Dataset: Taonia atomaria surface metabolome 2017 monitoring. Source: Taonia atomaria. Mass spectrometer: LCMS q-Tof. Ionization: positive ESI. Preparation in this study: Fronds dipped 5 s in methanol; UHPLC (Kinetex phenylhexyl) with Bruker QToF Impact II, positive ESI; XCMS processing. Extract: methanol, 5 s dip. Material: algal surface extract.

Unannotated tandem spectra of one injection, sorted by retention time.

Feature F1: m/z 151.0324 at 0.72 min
66.018,6
68.982,35
82.014,20
86.993,100
87.993,11
88.990,10
100.025,19
105.003,62
106.005,8
110.008,42
114.988,44
118.035,21
123.014,63
124.015,9
128.019,35
132.998,25
146.030,42
147.031,7

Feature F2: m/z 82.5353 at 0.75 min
58.997,10
62.024,4
69.027,6
71.029,45
72.028,5
77.008,8
80.034,100
81.033,14

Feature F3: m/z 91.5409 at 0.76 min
58.997,5
62.024,6
71.029,64
80.034,100
81.033,6
82.014,9
89.040,6

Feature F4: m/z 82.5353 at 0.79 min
71.029,26
72.027,6
77.009,6
78.033,5
80.034,100
81.033,14

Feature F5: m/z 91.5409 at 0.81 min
58.997,6
71.029,33
77.008,4
80.034,100
81.034,9
82.014,4
89.040,19

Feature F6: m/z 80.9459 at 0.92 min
45.987,6
46.994,10
61.010,20
62.989,4
63.997,100
65.996,5
66.994,5
79.021,48
80.947,11

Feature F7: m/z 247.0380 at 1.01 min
80.947,18
82.945,4
176.867,4
198.924,4
205.068,100
206.073,10
208.954,9
210.953,5
229.032,8
247.042,12

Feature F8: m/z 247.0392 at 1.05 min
80.948,26
137.029,4
194.879,5
205.068,100
206.071,9
208.956,6
229.031,10
230.033,7
247.042,28

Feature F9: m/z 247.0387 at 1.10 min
80.947,32
82.944,5
176.866,5
180.914,5
187.020,6
205.069,100
206.071,14
210.952,7
229.032,12
247.041,20

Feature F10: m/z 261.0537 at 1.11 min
80.948,100
82.945,34
164.920,6
205.068,35
229.032,6
261.058,10

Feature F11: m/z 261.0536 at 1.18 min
80.948,100
82.945,17
164.921,6
205.068,39
229.032,9

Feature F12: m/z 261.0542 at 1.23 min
80.948,100
82.945,23
164.921,8
205.056,5
205.069,26
229.032,8
261.058,21

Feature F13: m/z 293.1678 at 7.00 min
45.033,8
59.048,10
80.061,8
89.061,7
91.055,12
93.070,8
95.087,13
101.059,15
105.034,8
107.087,8
121.102,9
149.117,7
165.130,7
171.049,7
188.076,9
219.209,8
245.954,8
293.170,100

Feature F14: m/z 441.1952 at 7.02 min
165.056,12
188.070,9
191.071,4
195.065,100
202.086,6
221.081,8
245.130,6
277.154,8
292.059,4
292.137,5
293.151,47
293.175,6
294.152,11
295.160,5
439.185,6

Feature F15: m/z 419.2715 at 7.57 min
164.142,2
194.942,3
212.951,2
218.047,2
220.022,4
221.025,3
235.968,3
248.047,4
249.165,2
271.009,2
280.992,13
319.187,3
359.180,3
400.219,2
401.267,6
402.271,2
416.314,2
419.276,100

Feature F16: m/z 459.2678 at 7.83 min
91.054,9
121.013,58
137.008,49
138.008,5
153.003,25
155.019,18
171.014,80
172.015,7
173.013,6
263.128,18
279.123,9
281.139,33
282.140,5
297.133,17
299.149,100
300.150,22
301.152,5
315.145,9

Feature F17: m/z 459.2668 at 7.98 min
91.055,6
121.013,42
122.013,7
137.008,42
153.003,24
155.019,17
171.014,74
172.015,7
203.124,7
263.128,21
279.123,9
281.139,22
282.141,5
297.134,12
299.150,100
300.152,21
301.147,8
315.144,10

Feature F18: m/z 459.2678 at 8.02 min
91.054,8
121.013,46
137.009,37
138.008,5
153.003,22
155.019,17
171.014,79
172.014,6
263.127,16
279.123,10
281.138,28
282.139,5
297.133,13
299.149,100
300.152,21
301.147,9
315.143,9
459.274,20

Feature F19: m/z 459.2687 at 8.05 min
91.054,6
121.013,51
122.013,7
137.009,42
153.003,17
155.019,17
171.014,76
172.014,9
263.128,16
279.123,8
281.139,27
282.139,6
297.134,13
299.150,100
300.151,23
301.148,7
315.144,10
459.274,19

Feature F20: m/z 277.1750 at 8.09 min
57.070,15
159.118,5
161.096,16
179.107,15
203.125,15
219.137,5
235.170,100
236.173,17

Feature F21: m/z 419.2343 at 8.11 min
95.085,4
179.108,6
239.146,5
248.048,5
265.142,7
279.155,5
280.992,14
347.221,9
348.223,4
359.219,100
360.222,23
375.215,5
399.237,10
417.261,94

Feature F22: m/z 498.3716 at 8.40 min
100.112,1
144.101,1
236.149,5
480.365,1
496.364,19
498.379,100

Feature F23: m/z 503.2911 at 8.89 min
443.249,4
443.277,100
444.279,28
445.286,5
500.394,18
503.299,88

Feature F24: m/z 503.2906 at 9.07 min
383.256,72
384.260,16
443.277,100
444.281,25

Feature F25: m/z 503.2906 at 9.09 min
383.256,83
384.259,19
443.277,100
444.281,25

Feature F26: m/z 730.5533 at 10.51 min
81.069,1
184.072,2
387.285,3
428.339,1
429.296,1
446.348,2
502.353,1
625.478,2
626.482,1
730.563,100

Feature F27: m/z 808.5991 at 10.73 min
184.073,10
185.076,1
311.258,1
313.273,1
504.371,2
505.374,1
522.379,2
703.526,1
806.596,10
808.611,100

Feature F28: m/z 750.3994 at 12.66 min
57.033,4
59.049,15
283.263,6
709.381,100
710.385,45
711.381,53
712.385,17
750.409,5

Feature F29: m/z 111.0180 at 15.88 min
72.936,10
77.999,36
78.999,7
81.937,10
84.003,15
87.004,89
88.004,20
93.008,11
94.010,9
96.009,100
97.010,10
98.014,24
99.013,13
99.947,7
105.014,18
106.015,17
107.017,8
108.958,8

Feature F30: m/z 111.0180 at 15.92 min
68.993,7
72.937,7
77.999,15
81.937,5
84.004,7
87.004,100
88.004,4
94.011,6
95.011,5
96.009,90
97.010,5
98.014,9
99.014,6
100.011,6
105.014,15
106.016,6
108.958,6

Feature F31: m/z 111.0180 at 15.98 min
68.993,14
72.937,10
77.998,21
81.937,7
84.003,6
86.006,9
87.004,100
90.948,6
94.013,4
96.009,100
99.013,10
99.948,5
105.015,8
108.959,6
